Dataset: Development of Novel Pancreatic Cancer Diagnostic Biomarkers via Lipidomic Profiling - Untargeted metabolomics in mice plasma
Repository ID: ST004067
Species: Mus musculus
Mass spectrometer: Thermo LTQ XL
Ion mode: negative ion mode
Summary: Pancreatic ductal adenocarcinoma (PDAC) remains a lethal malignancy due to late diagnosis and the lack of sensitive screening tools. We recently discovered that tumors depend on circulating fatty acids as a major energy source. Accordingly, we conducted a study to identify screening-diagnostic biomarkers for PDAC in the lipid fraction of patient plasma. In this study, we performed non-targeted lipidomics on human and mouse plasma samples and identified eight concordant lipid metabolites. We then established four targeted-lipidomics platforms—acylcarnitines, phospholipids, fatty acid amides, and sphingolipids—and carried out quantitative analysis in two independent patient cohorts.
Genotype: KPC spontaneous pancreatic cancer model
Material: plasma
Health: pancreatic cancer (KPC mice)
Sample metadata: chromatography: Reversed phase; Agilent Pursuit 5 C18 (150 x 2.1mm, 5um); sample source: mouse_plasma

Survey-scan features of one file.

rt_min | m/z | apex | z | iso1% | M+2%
8.98 | 175.0 | 6.8e4 | - | - | -
9.01 | 527.4 | 3.4e4 | - | - | -
9.14 | 115.3 | 3.9e4 | - | - | -
9.14 | 77.2 | 2.9e4 | - | - | -
9.14 | 638.6 | 2.9e4 | - | - | -
9.14 | 855.7 | 2.4e4 | - | - | -
9.17 | 93.4 | 2.5e4 | - | - | -
9.18 | 664.6 | 2.9e4 | - | - | -
9.18 | 199.0 | 2.4e4 | - | - | -
9.26 | 145.1 | 2.4e4 | - | - | -
9.37 | 316.9 | 2.7e4 | - | - | -
9.37 | 313.3 | 2.7e4 | - | - | -
9.38 | 173.1 | 5.4e4 | - | - | -
9.38 | 157.0 | 4.9e4 | - | - | -
9.38 | 229.2 | 3.9e4 | - | - | -
9.38 | 155.0 | 3.7e4 | - | - | -
9.38 | 187.1 | 3.6e4 | - | - | -
9.38 | 239.1 | 2.6e4 | - | - | -
9.39 | 257.2 | 3.4e4 | - | - | -
9.39 | 201.1 | 3.2e4 | - | - | -
9.45 | 690.6 | 6.7e4 | 1 | 53 | -
9.45 | 858.6 | 3.9e4 | - | - | -
9.52 | 243.2 | 3.7e4 | - | - | -
9.52 | 285.2 | 3.2e4 | - | - | -
9.53 | 115.3 | 4.4e4 | - | - | -
9.53 | 229.2 | 3.4e4 | - | - | -
9.57 | 93.4 | 3.7e4 | - | - | -
9.61 | 527.4 | 6.9e4 | - | - | -
9.66 | 684.6 | 2.0e5 | 1 | 45 | -
9.66 | 828.7 | 8.8e4 | 1 | 51 | -
9.66 | 855.7 | 8.1e4 | - | - | -
9.72 | 854.7 | 1.5e5 | - | - | -
9.72 | 115.3 | 6.7e4 | - | - | -
9.72 | 93.4 | 4.6e4 | - | - | -
9.73 | 113.0 | 3.7e5 | - | - | -
9.73 | 710.6 | 2.5e5 | 1 | 45 | -
9.73 | 169.0 | 1.1e5 | - | - | -
9.73 | 146.0 | 5.8e4 | - | - | -
9.73 | 700.6 | 4.9e4 | - | - | -
9.73 | 187.1 | 4.1e4 | - | - | -
